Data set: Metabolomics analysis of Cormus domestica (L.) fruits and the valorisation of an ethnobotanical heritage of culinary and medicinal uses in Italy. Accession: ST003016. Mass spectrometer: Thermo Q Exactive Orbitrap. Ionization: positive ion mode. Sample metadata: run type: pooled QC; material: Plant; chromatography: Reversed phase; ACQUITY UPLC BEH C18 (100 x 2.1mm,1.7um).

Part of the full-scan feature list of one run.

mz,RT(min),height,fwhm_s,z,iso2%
231.1125,5.37,2.5e6,5,-,-
143.1065,5.37,1.2e6,13,-,-
157.0858,5.37,1.1e6,4,-,-
237.1095,5.38,9.3e6,3,1,-
232.1541,5.38,3.0e6,3,1,-
260.1854,5.38,2.5e6,4,1,-
539.2669,5.38,1.1e6,3,-,-
548.2907,5.38,1.1e6,2,-,-
197.0781,5.38,1.9e6,4,-,-
181.1221,5.38,1.4e6,11,-,-
553.2461,5.38,1.2e6,2,1,-
171.1017,5.38,1.2e6,9,-,-
196.0027,5.39,2.7e6,198,-,-
115.0388,5.39,1.7e6,15,-,-
143.0337,5.39,1.7e6,7,-,-
195.0623,5.39,1.3e6,3,-,-
503.2094,5.39,2.1e6,3,1,-
357.1516,5.39,1.7e6,3,1,-
285.1306,5.40,3.7e6,3,1,-
287.1463,5.40,1.3e6,6,-,-
417.1727,5.40,1.2e6,3,-,-
337.1619,5.40,1.2e6,4,-,-
267.1200,5.40,2.8e6,3,1,-
343.1361,5.40,2.5e6,3,1,-
211.0935,5.40,1.5e6,7,-,-
373.1830,5.40,1.2e6,3,-,-
290.1960,5.40,1.0e6,3,-,-
311.1463,5.41,2.4e6,4,1,-
221.1144,5.41,1.8e6,5,-,-
347.1673,5.41,1.5e6,3,1,-
461.1437,5.41,1.4e6,3,1,-
341.1568,5.42,2.9e6,4,-,-
162.9914,5.43,1.6e6,202,-,-
297.1307,5.43,1.1e6,6,-,-
377.2166,5.44,1.8e6,3,1,-
215.1639,5.44,1.2e6,3,-,-
399.1986,5.44,7.6e6,3,1,-
292.7225,5.44,3.5e6,3,2,-
584.4376,5.44,2.5e6,3,1,-
281.0994,5.44,2.1e6,3,1,-
331.1725,5.44,1.2e6,3,-,-
352.2326,5.45,1.1e6,4,-,-
329.1568,5.46,9.6e6,4,1,-
209.1145,5.46,5.4e6,4,1,-
246.1698,5.46,3.1e6,4,1,-
453.1726,5.46,3.1e6,3,1,-
274.2010,5.46,3.1e6,4,1,-
229.1430,5.46,2.4e6,4,1,-
193.1222,5.46,1.4e6,5,-,-
257.1720,5.46,1.2e6,3,-,-
187.1327,5.46,2.0e6,3,-,-
448.2173,5.46,1.7e6,3,1,-
211.1328,5.46,1.5e6,5,-,-
327.1411,5.46,1.4e6,12,-,-
372.1707,5.46,1.1e6,4,-,-
371.1673,5.48,6.5e6,4,-,-
369.1517,5.48,2.6e6,3,1,-
517.2251,5.48,1.9e6,3,1,-
411.1985,5.48,1.2e6,7,-,-
951.1790,5.49,3.1e6,3,1,15
272.5415,5.49,1.7e6,3,-,-
268.0414,5.50,2.4e6,4,2,-
269.1357,5.50,1.7e6,6,-,-
339.1412,5.50,1.7e6,4,1,-
487.2145,5.51,7.8e6,3,1,5
301.0341,5.51,1.4e6,3,-,-
482.2591,5.51,1.1e6,3,1,-
232.1541,5.52,2.4e6,3,1,-
205.1432,5.52,1.7e6,3,-,-
215.1279,5.52,1.6e6,3,-,-
260.1855,5.52,4.7e6,3,1,-
389.1778,5.52,2.3e6,3,1,-
207.0988,5.52,1.8e6,7,-,-
289.1644,5.52,1.8e6,3,1,-
97.0647,5.52,1.5e6,4,-,-
167.1066,5.52,1.4e6,4,-,-
313.1619,5.53,8.0e6,3,1,-
143.0337,5.54,1.7e6,3,-,-
345.1518,5.55,4.2e6,3,1,-
325.0571,5.55,2.5e6,4,2,-
569.3139,5.55,1.8e6,2,1,-
564.3586,5.55,1.5e6,2,1,-
630.1340,5.55,1.3e6,3,2,-
599.1967,5.55,2.1e6,3,1,-
334.0625,5.55,1.8e6,3,2,-
281.1358,5.55,1.7e6,7,1,-
258.1698,5.55,1.6e6,3,-,-
457.1677,5.55,1.4e6,2,1,-
286.2011,5.55,1.3e6,3,-,-
285.1307,5.55,1.1e6,4,-,-
135.1166,5.58,7.6e6,3,1,-
153.1272,5.58,2.7e6,4,-,-
325.1256,5.58,1.3e6,4,-,-
143.0336,5.59,1.6e6,2,-,-
243.0757,5.59,1.5e6,3,-,-
115.0388,5.59,1.5e6,2,-,-
129.0908,5.59,1.4e6,4,-,-
169.0857,5.60,2.8e6,6,1,-
211.0937,5.60,2.3e6,4,-,-
271.1513,5.60,2.2e6,4,1,-
235.0938,5.60,1.2e6,3,-,-
424.2777,5.60,1.1e6,3,-,-
249.1094,5.60,2.4e6,4,1,-
415.1935,5.61,1.5e6,4,1,-
257.1720,5.61,1.6e6,4,-,-
309.1306,5.61,1.2e6,9,-,-
273.0755,5.62,1.2e6,3,-,-
263.1252,5.62,1.7e6,5,-,-
435.1282,5.62,1.4e6,3,1,-
457.1100,5.62,1.0e6,3,1,-
295.1514,5.63,7.5e6,3,1,-
437.1438,5.63,2.1e6,3,1,-
318.2273,5.63,1.7e6,3,1,-
459.1258,5.63,1.5e6,3,1,-
336.2013,5.63,1.1e6,6,-,-
339.7673,5.63,1.0e6,3,2,-
395.1673,5.64,5.5e6,3,1,-
341.1568,5.64,4.9e6,7,1,-
332.2581,5.64,1.2e6,3,-,-
133.1010,5.64,1.1e6,4,-,-
277.1409,5.65,2.0e6,3,1,-
193.1224,5.65,1.2e6,3,-,-
169.1221,5.65,9.1e6,3,1,-
143.0337,5.65,1.6e6,4,-,-
255.1587,5.65,1.2e6,4,-,-
161.0595,5.65,1.1e6,4,-,-
93.0698,5.65,1.1e6,3,-,-
229.0745,5.66,4.7e6,3,1,-
352.2327,5.66,2.1e6,4,1,-
253.0410,5.66,1.9e6,3,-,-
115.0388,5.66,1.6e6,6,-,-
511.1693,5.66,1.4e6,3,1,-
387.1986,5.66,1.3e6,16,-,-
255.0379,5.66,1.1e6,3,-,-
83.0854,5.67,2.9e6,4,-,-
487.2146,5.67,2.4e6,4,1,-
324.2014,5.67,2.2e6,3,1,-
245.0469,5.67,1.4e6,3,-,-
345.1307,5.67,1.1e6,4,-,-
195.0989,5.68,7.7e6,3,1,-
405.3145,5.68,2.8e6,3,2,-
416.3054,5.68,2.1e6,2,2,-
265.1521,5.68,8.1e6,3,1,-
243.1701,5.68,4.3e6,3,1,-
507.2046,5.69,1.1e6,3,1,-
471.2433,5.69,9.2e6,3,1,4
229.1407,5.69,6.8e6,12,-,-
207.1589,5.69,1.5e6,10,-,-
143.0336,5.70,1.5e6,1,-,-
147.1377,5.70,1.4e6,4,-,-
129.1272,5.70,2.3e6,3,-,-
309.1906,5.70,2.1e6,3,1,-
213.1457,5.71,4.1e6,4,1,-
111.1167,5.71,2.4e6,4,-,-
173.1534,5.71,1.5e6,4,-,-
332.2581,5.71,1.2e6,3,1,-
279.1566,5.71,1.1e6,4,-,-
427.1571,5.71,1.1e6,3,-,-
255.0987,5.71,1.0e6,4,-,-
415.1934,5.71,7.7e6,3,1,-
231.1588,5.71,2.9e6,3,1,-
410.2382,5.71,1.1e6,3,-,-
257.1720,5.71,1.0e6,3,-,-
143.0337,5.73,1.5e6,5,-,-
461.1776,5.73,1.4e6,3,1,-
371.1673,5.74,3.3e6,7,1,-
181.0829,5.74,1.5e6,7,-,-
325.1619,5.74,1.2e6,18,-,-
292.2268,5.75,3.8e6,3,1,-
249.1094,5.75,3.3e6,4,1,-
141.0908,5.75,2.1e6,55,-,-
115.0387,5.75,1.6e6,1,-,-
209.1145,5.75,8.2e6,3,1,-
227.1275,5.75,2.5e6,4,1,-
373.3169,5.76,1.2e6,3,-,-
328.2592,5.76,9.7e6,3,1,-
267.1200,5.76,2.4e6,4,1,-
318.2273,5.77,2.2e6,3,1,-
197.0780,5.77,1.3e6,9,-,-
345.1694,5.77,1.3e6,3,1,-
545.1989,5.77,3.2e6,3,1,-
419.0944,5.77,2.2e6,4,1,-
187.1327,5.77,2.2e6,4,-,-
221.1171,5.77,1.4e6,3,-,-
331.1536,5.77,1.3e6,3,-,-
414.1390,5.77,1.2e6,4,-,-
131.0337,5.77,1.1e6,5,-,-
540.2435,5.77,1.0e6,3,-,-
155.1064,5.78,4.5e6,4,1,-
173.1170,5.78,1.6e6,4,-,-
115.0388,5.78,1.5e6,3,-,-
147.0438,5.78,1.5e6,4,-,-
127.1116,5.78,3.9e6,4,1,-
262.2011,5.78,3.7e6,3,1,-
99.0803,5.78,2.5e6,4,-,-
431.1672,5.79,1.4e6,3,1,-
137.0595,5.79,1.1e6,4,-,-
241.1043,5.79,8.3e6,3,1,-
355.1724,5.79,6.2e6,4,1,-
360.2554,5.79,6.0e6,3,2,-
